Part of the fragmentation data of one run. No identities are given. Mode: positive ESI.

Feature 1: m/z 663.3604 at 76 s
# >50%
551.2064, 607.2690
# 15-50%
339.8973, 496.2075, 549.3149, 552.2427, 608.2170, 609.2725, 627.5228, 644.6491, 654.8032, 657.3072, 659.0864
# <15%
365.7173, 405.8885, 495.0226, 551.9624, 642.6817

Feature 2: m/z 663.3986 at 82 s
# >50%
551.1908, 607.2701
# 15-50%
495.3171, 496.1325, 552.3807, 608.6805, 611.3968, 616.5845, 634.1791
# <15%
342.3341, 480.1469, 551.5310, 583.0217, 608.2693, 624.8365, 628.3048, 644.8033, 660.8973

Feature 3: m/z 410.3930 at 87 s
# >50%
162.0638, 190.0778, 283.0925
# 15-50%
156.1016, 289.0018, 339.8354, 340.1517, 371.0239, 387.9423, 391.3343
# <15%
191.1174, 213.0531, 264.0530, 282.0221, 284.1278, 362.9355, 382.0532, 393.1480

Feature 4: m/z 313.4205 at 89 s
# >50%
172.2094, 238.9979, 252.0531, 271.0844, 295.0534
# 15-50%
111.0483, 125.1390, 137.0533, 181.1456, 212.0841, 239.1420
# <15%
120.9898, 151.1459, 253.0207, 253.9579, 258.1411

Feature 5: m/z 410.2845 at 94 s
# >50%
162.0160, 189.9900, 283.1739
# 15-50%
134.1103, 190.1380, 213.0701, 284.1990, 288.2055, 312.0316, 338.8348, 365.9906, 372.8968, 373.7727, 376.0570, 394.2771
# <15%
336.8656, 367.8976, 386.7367

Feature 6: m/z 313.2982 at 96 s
# >50%
110.9904, 123.1138, 294.0341, 296.0533
# 15-50%
103.0824, 137.1159, 225.0211, 237.2082, 267.7705, 295.1683

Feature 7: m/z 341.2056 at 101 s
# >50%
281.0391
# 15-50%
195.0842, 282.1225, 283.0532, 315.2405
# <15%
111.9909, 179.9262, 199.1156, 208.0532, 209.2396, 212.8924, 240.8967, 265.1780, 267.2275, 286.3032, 298.2504, 323.2398, 323.9904

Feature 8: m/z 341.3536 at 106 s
# >50%
222.9907, 281.0533, 323.1475
# 15-50%
111.1154, 161.2097, 189.9892, 321.1169, 324.1750
# <15%
107.0410, 220.9785, 295.2707, 310.1766, 322.1765, 325.0194

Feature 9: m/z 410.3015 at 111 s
# >50%
190.0350, 283.1353
# 15-50%
161.9641, 213.1344, 282.2405, 365.0528, 389.3985
# <15%
247.0532, 284.1925, 285.0842, 288.0895, 289.0593, 295.8657, 342.8979, 368.3966, 373.0532, 392.9321, 404.2648

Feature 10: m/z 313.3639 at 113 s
# >50%
109.0631, 160.8969, 165.8978, 247.9934, 256.0428, 298.0532
# 15-50%
214.9277, 215.1832, 255.0217, 267.3346, 270.9905, 272.9907, 295.2388
# <15%
111.0793, 169.1151

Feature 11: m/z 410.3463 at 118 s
# >50%
190.0151, 283.0901, 284.1033
# 15-50%
162.0536, 283.1684, 288.9291, 290.1462, 312.1475, 332.8352, 365.1194
# <15%
115.9281, 213.2108, 259.0221, 264.9592, 346.8970, 382.1478, 392.2137, 397.7159

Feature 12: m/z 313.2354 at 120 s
# >50%
294.9808
# 15-50%
165.9594, 266.2715, 293.2715, 301.9585
# <15%
123.0524, 129.0212, 198.2092, 303.0494

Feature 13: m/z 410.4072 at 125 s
# >50%
162.0658, 190.0552, 283.0844
# 15-50%
189.2099, 284.2766, 289.0756, 324.6794, 379.1469, 400.6780, 403.9163, 408.6796
# <15%
134.1646, 163.1027, 213.0741, 263.0529, 370.7718, 384.2717, 393.2096

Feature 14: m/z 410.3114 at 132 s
# >50%
190.0451, 283.1237
# 15-50%
162.0681, 191.0386, 284.2730, 366.8947
# <15%
134.0923, 212.9095, 239.0529, 271.2092, 284.0321, 288.2411, 329.3031, 342.3654, 348.1470, 373.2133, 377.9280, 389.8785

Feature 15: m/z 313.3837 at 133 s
# >50%
199.0843, 223.1058, 242.3032, 257.1778, 269.2404, 270.2094, 277.0219, 297.0225
# 15-50%
103.1327, 125.1469, 183.0215, 220.0521, 235.1470, 240.9887, 255.7622, 271.0842, 278.1519, 294.0844

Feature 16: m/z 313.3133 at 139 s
# >50%
109.0325, 163.0532, 270.2742
# 15-50%
155.0512, 179.1472, 180.9586, 230.9892, 248.0528, 256.1466, 257.2714, 266.1469, 269.1773, 271.2025, 295.7407
# <15%
224.0739

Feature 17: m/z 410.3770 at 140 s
# >50%
283.1197
# 15-50%
162.1039, 189.9979, 191.0906, 284.0719, 288.9275, 313.9280, 399.4907
# <15%
172.1874, 225.1154, 288.0537, 289.1439, 329.1613, 362.8659, 369.6566, 376.4294, 390.9301, 394.0529

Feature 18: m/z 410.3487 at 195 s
# >50%
283.1244
# 15-50%
163.1097, 189.9999, 213.0363, 289.1795, 347.0575
# <15%
162.0840, 189.0531, 230.9605, 249.2090, 264.2408, 284.0532, 301.8654, 341.9599, 364.9594, 367.7092, 386.1465, 391.0977

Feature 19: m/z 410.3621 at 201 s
# >50%
134.0988, 283.0822, 289.0644
# 15-50%
161.8967, 162.1369, 190.0474, 213.0200, 248.0860, 315.0272, 347.0591, 365.1155, 368.1164, 375.0618, 383.1784, 383.9598, 389.2406, 391.2080, 404.4960

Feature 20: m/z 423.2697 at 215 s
# >50%
209.1469, 288.0842, 295.0844, 382.0532, 403.9795, 404.9908, 405.3689, 407.0577, 420.6871
# 15-50%
258.9592, 280.9901, 309.1468, 363.2054, 364.2094, 377.0531, 379.1780, 381.3525, 402.1219

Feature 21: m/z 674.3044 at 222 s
# >50%
504.1642
# 15-50%
244.0506, 505.2432
# <15%
226.2406, 227.1026, 245.0573, 332.1331, 486.2100, 567.3659, 574.2984, 578.3682, 579.7103, 642.9903, 645.0853, 649.8660, 655.2535

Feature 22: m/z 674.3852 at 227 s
# >50%
504.1369
# 15-50%
244.0339, 505.1135
# <15%
245.0229, 352.1100, 496.5539, 506.1602, 541.0845, 582.9280, 584.8035, 592.0847, 622.0248, 624.7451, 626.8676, 636.9933, 639.0436, 641.7150, 657.3671

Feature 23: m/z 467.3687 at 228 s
# >50%
307.1160, 402.9606, 423.0834, 424.9282, 426.1483, 431.1902, 451.2090, 456.3969
# 15-50%
215.8969, 363.0221, 375.3996, 412.0223, 423.3337, 424.2413, 437.3988, 444.4925, 447.4279, 451.5084

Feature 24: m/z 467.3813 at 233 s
# >50%
378.2408, 423.1109, 449.1045, 449.5249, 450.1661
# 15-50%
247.0842, 282.8668, 312.1469, 331.1782, 351.9904, 394.7718, 395.8341, 403.9418, 417.9592, 425.0513, 439.3656, 448.1466, 458.9619

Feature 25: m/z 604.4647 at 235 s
# >50%
489.1425
# 15-50%
461.1520, 490.1681
# <15%
197.1457, 227.0941, 261.1588, 293.0204, 326.1302, 342.0623, 343.2137, 360.0653, 361.1949, 441.3021, 442.8684, 443.1791, 471.1201, 507.2800, 586.1922

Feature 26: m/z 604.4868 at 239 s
# >50%
489.1712
# 15-50%
461.1780, 490.2246
# <15%
226.9991, 227.2818, 233.0249, 247.0889, 261.1125, 326.1383, 342.1809, 360.0666, 427.9593, 441.1494, 463.1719, 561.2213, 566.9415, 569.7725, 588.1157

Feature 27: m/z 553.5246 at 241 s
# >50%
244.1648, 321.0767
# 15-50%
213.9903, 225.1157, 243.9935, 245.0480, 254.9788, 310.2418, 319.9931, 322.1247, 358.7614, 488.3285, 491.1183, 494.2105, 503.8346, 506.0132, 536.1305, 536.7458

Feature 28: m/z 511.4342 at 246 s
# >50%
467.1843
# 15-50%
213.0414, 312.0256, 390.1275, 422.9539, 423.2195, 468.1703, 469.0412, 495.1691
# <15%
173.9907, 195.0531, 211.2104, 244.1781, 285.0217, 315.0529, 335.0701, 494.2586, 495.5880

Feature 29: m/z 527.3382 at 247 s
# >50%
225.2721, 279.9595, 478.4906, 480.9109, 483.1512, 490.9709, 507.9335, 509.9946
# 15-50%
210.9594, 336.8033, 351.0312, 425.2093, 438.1484, 439.1090, 449.3656, 468.5249, 479.8358, 508.2542

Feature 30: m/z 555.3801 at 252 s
# >50%
511.1978
# 15-50%
423.2540, 449.1750, 467.1660, 491.1635, 512.1871, 536.2045
# <15%
230.0140, 232.0051, 245.0868, 405.2164, 425.7097, 497.2958, 507.0536, 535.1779, 537.1011, 537.3633, 539.2435

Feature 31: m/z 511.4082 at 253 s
# >50%
303.8030, 312.1581, 383.1832, 386.0766, 407.0843, 449.0887, 467.1467, 477.5218, 480.0845, 481.1782, 487.8655, 492.0800, 495.0687
# 15-50%
171.1156, 391.2406, 435.0902, 436.1521, 475.3709

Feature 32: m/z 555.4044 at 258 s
# >50%
511.2049, 536.0662, 537.2566
# 15-50%
244.1228, 245.0217, 311.9615, 436.9019, 449.2228, 461.8033, 464.9871, 467.2064, 469.2409, 509.0464, 512.1838, 538.0219, 538.2466, 544.5232, 546.4283

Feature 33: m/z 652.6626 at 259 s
# >50%
244.0742, 440.1910
# <15%
227.0668, 245.0768, 326.2019, 381.2600, 409.2328, 441.1502, 615.1279, 634.0901

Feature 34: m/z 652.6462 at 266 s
# >50%
244.0741, 440.2063
# 15-50%
245.0855, 427.2069, 441.2686, 489.1649, 577.3037, 615.1854, 616.2001
# <15%
293.0220, 301.0532, 354.8030, 535.3054, 546.0223, 578.1469, 608.0065, 618.3043, 640.6158

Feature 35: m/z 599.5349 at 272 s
# >50%
320.7101, 468.1155, 477.1473, 501.0531, 508.2487, 517.1605, 519.9290, 536.9596, 538.3025, 552.0475, 555.3043, 557.2045, 562.0057, 565.7740, 578.8724, 580.1337, 581.2808, 582.2321

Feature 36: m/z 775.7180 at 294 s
# >50%
521.1431, 522.1700
# 15-50%
596.9595, 759.2501
# <15%
390.9282, 493.2108, 497.8343, 604.1781, 669.1385, 713.1559, 728.3615, 729.0169, 734.1779, 740.1799, 752.6470, 755.4281, 757.2501, 758.2903

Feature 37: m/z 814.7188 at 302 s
# >50%
797.3308
# 15-50%
795.0493, 798.3857
# <15%
371.1205, 488.7278, 521.1475, 559.1051, 561.1442, 593.5531, 760.3640, 767.7263, 768.0496, 769.1144, 777.0508, 777.9922, 778.3918, 789.7733, 790.2694

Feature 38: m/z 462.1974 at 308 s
# >50%
399.0380, 454.1465
# 15-50%
243.1450, 254.9642, 290.1156, 299.8954, 301.1613, 301.8465, 302.0856, 323.9255, 325.0318, 369.2570, 401.2718, 417.0096, 425.1195, 426.1060, 444.1498, 445.1725

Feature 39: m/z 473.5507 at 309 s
# >50%
219.0505, 229.1125, 403.1108, 455.1897, 457.1175
# 15-50%
190.9973, 345.1251, 352.2098, 385.0556, 388.0886, 395.0604, 401.2036, 411.1841, 412.1917, 429.1217, 443.2306, 456.2442, 465.2380

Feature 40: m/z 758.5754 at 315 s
# >50%
588.2017
# 15-50%
344.1178, 589.1711
# <15%
227.0430, 345.1045, 641.1512

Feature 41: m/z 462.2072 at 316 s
# >50%
166.0843, 188.0668, 209.9894, 232.0373, 399.2072, 425.2680, 426.1140, 443.1023, 444.1765, 445.0205, 454.2129
# 15-50%
261.0844, 277.1234, 382.1450, 419.1792, 428.1421, 444.3239, 445.2677

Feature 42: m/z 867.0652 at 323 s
# >50%
720.4018, 721.3761, 850.4356
# 15-50%
412.3321, 722.3753
# <15%
394.2953, 395.2739, 396.3579, 413.3053, 414.3330, 574.3375, 594.2860, 723.4039, 864.3886, 865.4103

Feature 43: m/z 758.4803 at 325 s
# >50%
505.1589, 588.1596
# 15-50%
344.1340, 506.1970, 538.1562, 589.1671, 697.1514, 708.2897, 713.2289, 726.3577, 738.9073, 740.1257
# <15%
459.2944, 483.2160, 507.1454, 673.1046, 687.5273, 709.3598

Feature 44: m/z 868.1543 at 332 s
# >50%
722.3768
# 15-50%
414.3241, 723.3651
# <15%
378.3370, 379.2850, 396.3203, 415.2703, 576.2748, 724.3621, 850.4012, 851.3904, 866.4473

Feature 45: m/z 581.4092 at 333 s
# >50%
571.2161, 571.7261
# 15-50%
295.0643, 309.0662, 311.9830, 395.1860, 431.1507, 432.2076, 438.1167, 520.4550, 522.1135, 523.1622, 535.1227, 550.6469, 562.3078, 562.6339, 564.0867, 578.8228

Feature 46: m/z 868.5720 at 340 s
# >50%
722.3752, 850.4505
# 15-50%
724.3760, 851.4777, 866.4257
# <15%
378.2766, 396.2430, 398.3733, 414.3820, 416.2537, 576.2399, 704.3459, 720.3917, 721.3331, 723.3654, 822.4295, 848.3750, 852.4050

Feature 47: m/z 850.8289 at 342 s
# >50%
704.3828
# 15-50%
705.3730, 706.3928
# <15%
364.0998, 364.3712, 396.2219, 397.2287, 457.2242, 459.1407, 473.2513, 608.9877, 610.8808, 759.0330, 770.8040, 804.2253, 832.2510, 833.2466, 848.4590

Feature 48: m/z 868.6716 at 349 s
# >50%
398.3714, 706.4213, 722.3959
# 15-50%
399.3658, 707.3995, 723.3864
# <15%
380.3217, 560.3364, 561.3226, 708.4672, 724.3976

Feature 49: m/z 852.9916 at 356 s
# >50%
706.3855
# 15-50%
398.3123, 707.3786
# <15%
399.3411, 708.4331

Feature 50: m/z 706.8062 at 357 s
# >50%
398.3187, 560.3683
# 15-50%
561.3224
# <15%
380.2533, 382.3030, 399.2418, 562.4098, 642.1799

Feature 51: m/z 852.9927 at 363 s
# >50%
706.3945
# 15-50%
398.2946, 707.4097
# <15%
399.3460, 560.3466, 708.3850

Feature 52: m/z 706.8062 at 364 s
# >50%
560.3495
# 15-50%
398.3340, 561.3157
# <15%
380.3786, 399.3120, 562.3375

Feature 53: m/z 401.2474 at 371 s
# >50%
383.2240
# 15-50%
365.1659, 371.1833, 384.2802
# <15%
255.1378, 257.1459, 267.1951, 273.1121, 275.0156, 281.1823, 335.2243, 347.2845, 348.2383, 353.1846, 355.1868, 357.1796, 366.1932, 381.1707

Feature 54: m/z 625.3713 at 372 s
# >50%
488.1165
# 15-50%
489.1209
# <15%
364.0589, 460.1590, 462.1703, 463.2053, 490.1742, 548.9501, 607.1531

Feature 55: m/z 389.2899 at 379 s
# >50%
353.1609, 371.1968
# 15-50%
335.1850, 354.2289, 372.2056
# <15%
223.0854, 225.1547, 239.1286, 241.1092, 257.1016, 259.1452, 265.1308, 317.2269, 336.1963, 341.1682, 345.2129, 352.2124, 359.2017

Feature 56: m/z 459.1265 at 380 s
# >50%
441.2061
# 15-50%
439.0244, 442.2308
# <15%
348.4257, 371.1511, 389.1923, 395.2060, 396.0439, 399.1833, 411.1738, 412.2231, 413.2088, 415.2076, 416.1990, 424.1806, 429.1760, 439.1966, 440.1275

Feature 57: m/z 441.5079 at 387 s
# >50%
393.2340
# 15-50%
192.0531, 195.1404, 233.1157, 265.0230, 273.0765, 317.1155, 367.2271, 381.0226, 394.0776, 400.2402, 401.2471, 423.2084, 424.1683, 425.1900
# <15%
293.1781, 366.2523, 369.1074

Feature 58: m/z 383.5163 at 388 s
# >50%
365.2387
# 15-50%
255.0826, 347.2612, 366.2537
# <15%
209.0828, 213.0729, 223.1274, 239.0631, 252.1331, 253.1174, 257.1159, 259.0813, 267.1281, 269.1125, 329.2081, 335.1450, 348.1573, 353.1779

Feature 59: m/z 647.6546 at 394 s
# >50%
603.2566, 629.2868
# 15-50%
557.3057, 585.2629, 601.2959, 604.2726, 619.2981, 630.2278
# <15%
500.2616, 558.2966, 559.3463, 575.2618, 576.3025, 602.3306, 605.1917, 611.2997, 620.2893, 631.2910

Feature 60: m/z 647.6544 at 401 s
# >50%
603.2816, 629.2706
# 15-50%
557.3174, 585.3108, 601.3375, 604.2764, 619.3254, 630.3003
# <15%
500.2949, 516.3346, 558.3138, 575.2894, 586.2745, 602.3109, 605.3347, 611.2578, 620.3064, 631.3035

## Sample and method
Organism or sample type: Fungi
Acquired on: amaZon X
Preparation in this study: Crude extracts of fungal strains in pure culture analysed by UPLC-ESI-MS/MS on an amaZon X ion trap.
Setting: root endosphere isolate
Method: UPLC-ESI-MS/MS, amaZon X
Material: crude extract of pure fungal culture
Study: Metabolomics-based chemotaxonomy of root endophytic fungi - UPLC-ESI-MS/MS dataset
